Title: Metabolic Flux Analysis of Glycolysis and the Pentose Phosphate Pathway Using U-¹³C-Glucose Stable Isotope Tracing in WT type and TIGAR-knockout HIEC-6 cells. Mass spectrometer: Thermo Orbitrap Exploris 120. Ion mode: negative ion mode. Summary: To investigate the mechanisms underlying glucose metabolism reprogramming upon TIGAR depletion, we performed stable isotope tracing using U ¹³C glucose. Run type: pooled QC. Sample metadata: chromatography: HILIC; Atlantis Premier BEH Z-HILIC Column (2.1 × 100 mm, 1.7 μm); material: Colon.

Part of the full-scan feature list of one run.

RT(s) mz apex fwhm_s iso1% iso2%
342 232.9023 2.2e5 7 - -
342 259.8583 7.8e4 6 - -
342 161.0217 2.4e5 4 - -
342 188.9533 7.0e4 5 - -
342 250.9757 6.7e4 5 - -
342 217.0660 5.1e4 4 - -
342 364.9861 5.0e4 5 - -
342 288.9788 4.9e4 5 - -
342 328.9675 4.3e4 4 - -
342 282.8985 3.3e4 3 - -
342 238.9066 3.1e4 3 - -
342 285.0199 3.0e4 3 - -
343 178.8734 1.6e5 6 - -
343 237.9022 9.0e4 3 - -
343 356.8611 6.6e4 4 - -
343 238.8993 6.3e4 6 - -
343 312.8217 5.6e4 7 - -
343 320.9780 4.7e4 6 - -
343 156.9362 4.5e4 4 - -
343 226.9963 1.0e5 3 - -
343 374.9107 9.7e4 7 - -
343 275.0172 8.6e4 13 - -
343 290.0988 4.8e4 2 - -
343 255.9126 4.6e4 2 - -
343 306.0762 4.3e4 4 - -
343 326.9886 3.2e4 3 - -
344 296.8697 1.1e5 4 - -
344 302.0515 8.5e4 10 - -
344 214.9059 7.2e4 26 - -
344 314.8802 5.1e4 2 - -
344 394.8460 4.7e4 3 - -
344 376.8355 3.0e4 4 - -
344 311.8850 4.8e4 6 - -
344 319.8264 3.7e4 4 - -
344 166.9751 1.4e5 9 - -
344 162.8895 8.4e4 9 - -
345 265.1478 2.1e5 7 - -
345 336.8872 1.8e5 9 - -
345 322.0444 1.3e5 2 - -
345 288.0725 3.9e4 2 - -
345 154.9749 3.1e4 3 - -
345 168.9205 1.7e5 22 - -
345 196.8793 1.4e5 11 - -
345 196.8759 9.1e4 8 - -
345 170.9161 7.7e4 18 - -
345 386.0493 7.0e4 2 - -
345 311.1685 3.5e4 6 - -
345 274.9038 3.0e4 4 - -
345 376.7864 2.4e4 3 - -
346 336.9729 1.1e5 4 - -
346 330.9526 4.8e4 3 - -
346 181.8888 3.6e4 7 - -
346 198.9237 2.7e4 8 - -
346 392.9762 2.3e4 7 - -
346 242.8557 2.3e4 2 - -
346 378.8746 1.2e5 5 - -
346 216.0816 6.8e4 4 - -
346 196.9675 6.4e4 5 - -
346 163.0255 4.3e4 8 - -
346 160.0264 4.1e4 10 - -
346 313.0347 3.3e4 3 - -
346 199.0012 3.1e4 4 - -
346 233.8536 2.7e4 7 - -
346 227.9424 2.3e4 3 - -
347 240.0512 5.7e4 9 - -
347 306.9625 5.0e4 2 - -
347 360.8638 3.5e4 4 - -
347 320.0623 2.9e4 8 - -
347 352.8610 2.7e4 4 - -
347 323.0285 1.6e5 2 - -
347 298.9085 7.0e4 3 - -
347 309.1738 4.9e4 6 - -
347 216.9844 3.8e4 7 - -
347 353.2002 3.6e4 3 - -
348 276.8144 2.1e5 5 10 -
348 336.8279 2.0e5 7 16 -
348 217.0661 5.4e4 4 - -
348 379.1353 5.1e4 3 - -
348 158.0346 3.4e4 4 - -
348 150.9706 8.0e4 3 - -
348 262.8144 7.3e4 7 25 -
348 250.9756 7.3e4 4 - -
348 377.0333 6.0e4 3 - -
348 260.0888 5.6e4 3 - -
348 288.9790 5.2e4 4 - -
348 384.9459 4.6e4 7 - -
348 161.0457 4.3e4 9 - -
348 171.0301 4.0e4 4 - -
348 298.9260 1.2e5 5 - -
348 164.9051 4.9e4 5 - -
348 246.8198 2.9e4 4 - -
349 160.0377 2.0e5 3 - -
349 161.0218 1.9e5 3 - -
349 195.9922 1.6e5 5 - -
349 217.0829 1.1e5 2 - -
349 300.8659 1.0e5 12 - -
349 284.9108 7.6e4 6 - -
349 266.9215 6.3e4 3 - -
349 266.9458 5.5e4 2 - -
349 274.1043 4.3e4 2 - -
